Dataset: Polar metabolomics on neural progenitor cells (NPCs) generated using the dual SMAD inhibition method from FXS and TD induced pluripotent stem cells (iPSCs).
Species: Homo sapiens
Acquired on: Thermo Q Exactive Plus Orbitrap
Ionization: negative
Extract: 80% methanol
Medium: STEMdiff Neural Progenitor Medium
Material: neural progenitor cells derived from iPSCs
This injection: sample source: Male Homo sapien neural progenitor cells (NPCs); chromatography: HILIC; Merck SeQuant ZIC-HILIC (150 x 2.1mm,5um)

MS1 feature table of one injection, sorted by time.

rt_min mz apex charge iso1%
12.23 117.020 5.1e5 - -
12.23 170.996 2.5e5 - -
12.23 265.148 2.4e5 - -
12.26 306.077 1.1e6 - -
12.26 325.185 2.8e5 - -
12.26 122.966 1.9e5 - -
12.28 208.934 3.7e5 - -
12.28 162.959 3.0e5 - -
12.28 228.932 1.5e5 - -
12.30 156.942 1.6e5 - -
12.33 154.946 4.6e5 - -
12.33 174.040 3.1e5 - -
12.33 232.925 2.7e5 - -
12.33 180.957 2.5e5 - -
12.33 145.061 2.1e5 - -
12.33 124.014 1.9e5 - -
12.33 169.097 1.7e5 - -
12.33 167.045 1.6e5 - -
12.33 210.931 1.6e5 - -
12.35 173.957 1.7e5 - -
12.37 323.146 6.5e5 1 18
12.37 117.020 4.5e5 - -
12.40 176.082 4.2e5 - -
12.40 76.987 1.9e5 - -
12.40 168.077 1.8e5 - -
12.40 122.054 1.5e5 - -
12.42 194.905 2.2e5 - -
12.42 142.050 1.8e5 - -
12.47 110.023 7.7e5 - -
12.49 117.020 3.0e5 - -
12.49 220.084 1.7e5 - -
12.49 197.082 1.6e5 - -
12.49 197.057 1.5e5 - -
12.52 364.026 4.7e5 1 15
12.54 440.021 4.0e5 1 20
12.54 456.126 3.5e5 1 28
12.54 462.004 2.4e5 1 13
12.54 185.154 1.7e5 - -
12.56 173.008 2.7e5 - -
12.56 76.987 2.4e5 - -
12.56 302.038 1.6e5 - -
12.59 424.036 1.1e6 - -
12.59 284.041 7.9e5 - -
12.59 649.118 1.9e5 - -
12.59 364.014 1.8e5 - -
12.59 362.019 1.5e5 - -
12.61 641.133 8.1e5 1 29
12.61 196.062 4.6e5 - -
12.61 128.526 4.3e5 - -
12.61 146.045 4.0e5 - -
12.61 328.048 3.5e5 1 14
12.61 418.041 2.0e5 - -
12.61 80.016 1.9e5 - -
12.61 679.086 1.9e5 1 29
12.61 441.985 1.9e5 - -
12.62 685.097 4.3e5 1 24
12.62 579.991 1.9e5 1 30
12.62 425.039 1.8e5 - -
12.64 502.014 8.3e5 1 20
12.64 117.020 4.9e5 - -
12.64 342.032 3.7e5 1 26
12.64 380.029 2.8e5 - -
12.64 137.531 2.2e5 - -
12.64 501.018 2.0e5 - -
12.64 109.003 1.8e5 - -
12.64 130.050 1.4e5 - -
12.64 423.040 2.5e5 - -
12.64 440.009 2.1e5 - -
12.64 358.018 2.1e5 - -
12.64 320.122 1.5e5 - -
12.66 320.078 4.6e5 - -
12.66 419.988 4.0e5 1 23
12.68 461.990 1.7e5 - -
12.78 145.097 1.4e6 - -
12.78 216.928 1.7e5 - -
12.78 203.088 1.5e5 - -
12.80 174.946 3.4e5 - -
12.80 198.954 2.0e5 - -
12.80 258.921 1.8e5 - -
12.83 272.884 2.1e5 - -
12.83 118.950 1.8e5 - -
12.83 195.905 1.7e5 - -
12.85 174.041 2.8e5 - -
12.85 176.941 2.0e5 - -
12.85 224.916 1.5e5 - -
12.87 78.958 9.7e5 - -
12.87 117.019 3.4e5 - -
12.87 162.959 3.3e5 - -
12.90 121.059 1.5e5 - -
12.90 129.029 1.5e5 - -
12.99 116.927 8.2e5 - -
12.99 235.953 1.5e5 - -
13.02 319.064 1.8e5 - -
13.06 315.046 1.9e5 - -
13.09 225.089 4.8e5 - -
13.09 230.105 3.9e5 - -
13.09 173.957 3.8e5 - -
13.09 237.089 3.6e5 - -
13.09 226.073 3.3e5 - -
13.09 230.068 2.9e5 - -
13.09 221.068 2.4e5 - -
13.09 253.084 2.3e5 - -
13.09 267.100 2.1e5 - -
13.09 258.100 1.8e5 - -
13.09 217.084 1.7e5 - -
13.09 215.068 1.7e5 - -
13.09 269.116 1.6e5 - -
13.09 71.012 1.6e5 - -
13.09 165.030 1.6e5 - -
13.09 197.057 1.5e5 - -
13.11 306.077 1.0e6 - -
13.11 232.925 5.7e5 - -
13.11 178.059 2.7e5 - -
13.11 174.101 1.6e5 - -
13.14 174.954 2.5e5 - -
13.14 169.097 2.2e5 - -
13.16 138.066 7.7e5 - -
13.16 117.020 5.3e5 - -
13.16 293.064 4.3e5 1 6
13.16 229.084 3.6e5 - -
13.16 240.089 3.2e5 - -
13.16 244.084 3.0e5 - -
13.16 221.068 2.6e5 - -
13.16 136.014 2.5e5 - -
13.16 213.084 2.5e5 - -
13.16 139.014 2.4e5 - -
13.16 253.077 2.3e5 - -
13.16 156.077 2.3e5 - -
13.16 164.065 2.2e5 - -
13.16 271.082 2.1e5 - -
13.16 227.069 1.9e5 - -
13.16 209.067 1.9e5 - -
13.16 215.057 1.8e5 - -
13.16 234.100 1.8e5 - -
13.16 231.089 1.7e5 - -
13.16 167.045 1.7e5 - -
13.16 112.003 1.7e5 - -
13.16 168.077 1.7e5 - -
13.16 238.085 1.5e5 - -
13.16 369.198 6.2e5 1 12
13.16 235.079 3.5e5 - -
13.16 391.180 1.5e5 1 13
13.18 195.086 1.2e6 - -
13.21 154.946 8.6e5 - -
13.21 170.996 2.2e5 - -
13.28 145.061 5.9e5 - -
13.28 133.013 4.1e5 - -
13.28 146.045 2.9e5 - -
13.28 301.051 1.5e5 - -
13.30 208.934 2.9e5 - -
13.37 94.003 6.9e5 - -
13.37 137.046 3.8e5 - -
13.37 115.014 3.4e5 - -
13.37 76.003 3.3e5 - -
13.37 84.019 3.1e5 - -
13.37 109.003 2.4e5 - -
13.37 129.029 2.2e5 - -
13.37 178.072 1.9e5 - -
13.37 76.987 1.9e5 - -
13.37 144.019 1.7e5 - -
13.37 160.070 1.6e5 - -
13.37 135.038 1.6e5 - -
13.37 107.060 1.5e5 - -
13.37 207.052 1.4e5 - -
13.40 117.020 5.2e5 - -
13.40 147.030 5.1e5 - -
13.40 118.003 3.6e5 - -
13.40 143.035 3.1e5 - -
13.40 155.035 2.9e5 - -
13.40 282.112 2.0e5 - -
13.40 132.039 1.7e5 - -
13.40 215.068 1.7e5 - -
13.40 112.003 1.7e5 - -
13.40 163.050 1.7e5 - -
13.40 195.905 1.6e5 - -
13.40 186.067 1.6e5 - -
13.40 182.963 1.4e5 - -
13.42 194.905 1.0e6 - -
13.42 220.101 1.6e5 - -
13.52 118.950 1.6e5 - -
13.52 217.084 1.6e5 - -
13.54 220.084 2.1e5 - -
13.56 217.073 3.4e5 - -
13.56 162.030 3.3e5 - -
13.56 246.100 2.3e5 - -
13.56 187.073 2.0e5 - -
13.56 136.014 2.0e5 - -
13.56 259.095 1.9e5 - -
13.56 216.052 1.9e5 - -
13.56 167.045 1.7e5 - -
13.56 186.066 1.5e5 - -
13.56 149.082 1.5e5 - -
13.56 285.111 1.5e5 - -
13.56 204.052 1.4e5 - -
13.59 117.020 5.5e5 - -
13.59 149.035 3.6e5 - -
13.59 182.046 1.7e5 - -
13.59 186.041 1.5e5 - -
13.59 188.046 1.5e5 - -
13.61 112.936 5.5e5 - -
13.66 136.948 2.4e5 - -
13.71 117.019 4.4e5 - -
13.71 74.992 4.3e5 - -
13.71 76.987 2.2e5 - -
13.71 72.992 2.1e5 - -
13.71 135.038 1.8e5 - -
13.73 94.992 5.4e5 - -
13.88 117.020 4.2e5 - -
13.92 78.958 7.2e5 - -
14.02 117.020 3.9e5 - -
14.09 176.941 2.3e5 - -
14.14 192.041 2.1e5 - -
14.14 187.081 1.6e5 - -
14.17 117.020 7.1e5 - -
14.17 84.027 2.6e5 - -
14.17 172.070 2.4e5 - -
14.17 176.065 2.0e5 - -
14.17 197.083 1.9e5 - -
14.17 166.025 1.8e5 - -
14.17 188.082 1.6e5 - -
14.17 125.071 1.6e5 - -
14.17 163.025 1.6e5 - -
14.17 175.025 1.6e5 - -
14.17 96.044 1.6e5 - -
14.17 298.914 1.6e5 - -
14.21 94.003 1.0e6 - -
14.21 84.019 3.2e5 - -
14.21 220.084 2.9e5 - -
14.21 85.003 1.9e5 - -
14.21 106.043 1.7e5 - -
14.21 201.041 1.7e5 - -
14.21 154.025 1.7e5 - -
14.29 174.954 1.4e5 - -
14.36 107.060 2.0e5 - -
14.36 85.039 1.8e5 - -
14.36 203.068 1.6e5 - -
14.38 101.034 1.7e5 - -
14.43 117.020 7.8e5 - -
14.43 228.089 7.8e5 1 13
14.43 225.089 5.7e5 - -
14.43 226.073 4.9e5 - -
14.43 230.105 4.6e5 - -
14.43 244.084 4.0e5 - -
14.43 215.093 3.6e5 - -
14.43 182.046 3.3e5 - -
14.43 271.095 3.1e5 - -
14.43 239.105 3.1e5 - -
14.43 231.089 3.0e5 - -
14.43 267.100 2.8e5 - -
14.43 253.085 2.8e5 1 5
14.43 223.074 2.7e5 - -
14.43 258.100 2.7e5 - -
14.43 251.105 2.5e5 1 5
14.43 269.116 2.4e5 - -
14.43 245.079 2.3e5 - -
14.43 257.116 2.2e5 - -
14.43 176.065 2.2e5 - -
14.43 186.041 2.2e5 - -
14.43 252.100 2.2e5 - -
14.43 181.051 2.1e5 - -
14.43 269.080 2.1e5 - -
14.43 148.014 2.0e5 - -
14.43 254.105 2.0e5 - -
14.43 165.030 2.0e5 - -
14.43 119.043 1.9e5 - -
14.43 203.076 1.8e5 - -
14.43 265.085 1.8e5 1 10
14.43 260.116 1.8e5 - -
14.43 161.035 1.8e5 - -
14.43 222.078 1.8e5 - -
14.43 238.085 1.7e5 - -
14.43 266.116 1.7e5 - -
14.43 283.095 1.6e5 - -
14.43 204.077 1.6e5 - -
14.43 270.111 1.6e5 - -
14.43 279.101 1.6e5 - -
14.43 296.127 1.5e5 - -
14.43 224.058 1.5e5 - -
14.43 171.030 1.5e5 - -
14.43 312.122 1.5e5 - -
14.43 234.063 1.4e5 - -
14.43 214.109 1.4e5 - -
14.43 169.061 1.4e5 - -
14.43 256.095 1.4e5 - -
14.53 102.018 1.8e5 - -
14.53 101.034 1.7e5 - -
14.53 96.019 1.6e5 - -
14.53 154.025 1.6e5 - -
14.53 163.025 1.5e5 - -
14.55 176.941 2.1e5 - -
14.60 71.012 1.6e5 - -
14.60 93.027 1.4e5 - -
14.67 174.954 1.5e5 - -
14.69 94.037 1.6e5 - -
14.77 242.105 3.4e5 - -
14.77 215.057 2.8e5 - -
14.77 144.019 2.8e5 - -
14.77 188.082 2.3e5 - -
14.77 192.088 2.2e5 - -
14.77 108.032 2.1e5 - -
14.77 223.083 2.0e5 - -
14.77 188.046 2.0e5 - -
14.77 96.019 1.9e5 - -
14.77 131.060 1.8e5 - -
14.77 165.066 1.7e5 - -
14.77 145.040 1.7e5 - -
14.77 274.095 1.6e5 - -
14.79 146.071 1.1e6 - -
14.79 117.020 9.6e5 - -
14.79 158.046 9.0e5 - -
14.79 210.078 6.8e5 - -
14.79 185.082 6.6e5 - -
14.79 161.082 6.4e5 - -
14.79 213.089 6.3e5 - -
14.79 104.024 5.1e5 - -
14.79 212.094 5.0e5 - -
14.79 155.035 4.7e5 - -
14.79 109.003 4.2e5 - -
14.79 84.019 3.8e5 - -
14.79 220.084 3.6e5 - -
14.79 158.054 3.3e5 - -
14.79 146.046 3.2e5 - -
14.79 187.073 3.2e5 - -
14.79 215.068 3.2e5 - -
14.79 227.068 3.2e5 - -
14.79 227.105 3.0e5 - -
14.79 76.987 3.0e5 - -
14.79 269.116 3.0e5 - -
14.79 218.104 2.9e5 - -
14.79 151.025 2.9e5 - -
14.79 182.046 2.8e5 - -
14.79 129.029 2.7e5 - -
14.79 197.083 2.6e5 - -
14.79 209.067 2.5e5 - -
14.79 186.041 2.5e5 - -
14.79 85.003 2.4e5 - -
14.79 197.057 2.3e5 - -
14.79 176.065 2.2e5 - -
14.79 192.041 2.2e5 - -
14.79 143.045 2.2e5 - -
14.79 216.052 2.1e5 - -
14.79 163.025 2.1e5 - -
14.79 294.111 2.0e5 - -
14.79 171.030 1.9e5 - -
14.79 148.014 1.9e5 - -
14.79 206.057 1.8e5 - -
14.79 131.043 1.8e5 - -
14.79 149.071 1.8e5 - -
14.79 165.030 1.7e5 - -
14.79 201.041 1.7e5 - -
14.79 219.052 1.7e5 - -
14.79 163.069 1.7e5 - -
14.79 190.081 1.7e5 - -
14.79 224.058 1.7e5 - -
14.79 187.098 1.7e5 - -
14.79 93.019 1.7e5 - -
14.79 202.062 1.6e5 - -
14.79 142.061 1.5e5 - -
14.79 93.027 1.5e5 - -
14.79 189.089 1.4e5 - -
14.81 85.039 1.5e5 - -
14.84 113.023 1.5e5 - -
14.93 196.072 1.5e5 - -
14.96 190.081 1.8e5 - -
14.96 187.098 1.7e5 - -
14.98 151.025 1.6e5 - -
14.98 142.061 1.4e5 - -
14.98 212.074 1.4e5 - -
15.01 220.101 1.5e5 - -
15.01 71.012 1.4e5 - -
15.03 185.154 1.9e5 - -
15.03 148.070 1.4e5 - -
15.08 117.020 7.5e5 - -
15.08 154.025 2.1e5 - -
15.08 151.070 1.8e5 - -
15.08 132.031 1.6e5 - -
15.08 197.057 1.6e5 - -
15.08 108.027 1.5e5 - -
15.08 93.027 1.5e5 - -
15.10 174.041 3.2e5 - -
15.10 224.094 2.3e5 - -
15.10 187.081 2.0e5 - -
15.10 122.054 1.9e5 - -
15.10 106.036 1.8e5 - -
15.10 264.101 1.8e5 - -
15.10 141.020 1.7e5 - -
15.10 283.095 1.6e5 - -
15.10 131.060 1.5e5 - -
15.10 228.053 1.4e5 - -
15.15 121.059 1.8e5 - -
15.15 203.068 1.6e5 - -
15.15 204.077 1.6e5 - -
15.15 194.939 1.4e5 - -
15.25 106.048 1.7e5 - -
15.25 169.097 1.6e5 - -
15.34 138.066 1.4e6 - -
15.34 117.020 1.0e6 - -
15.34 104.024 6.6e5 - -
15.34 115.014 6.0e5 - -
15.34 84.019 4.8e5 - -
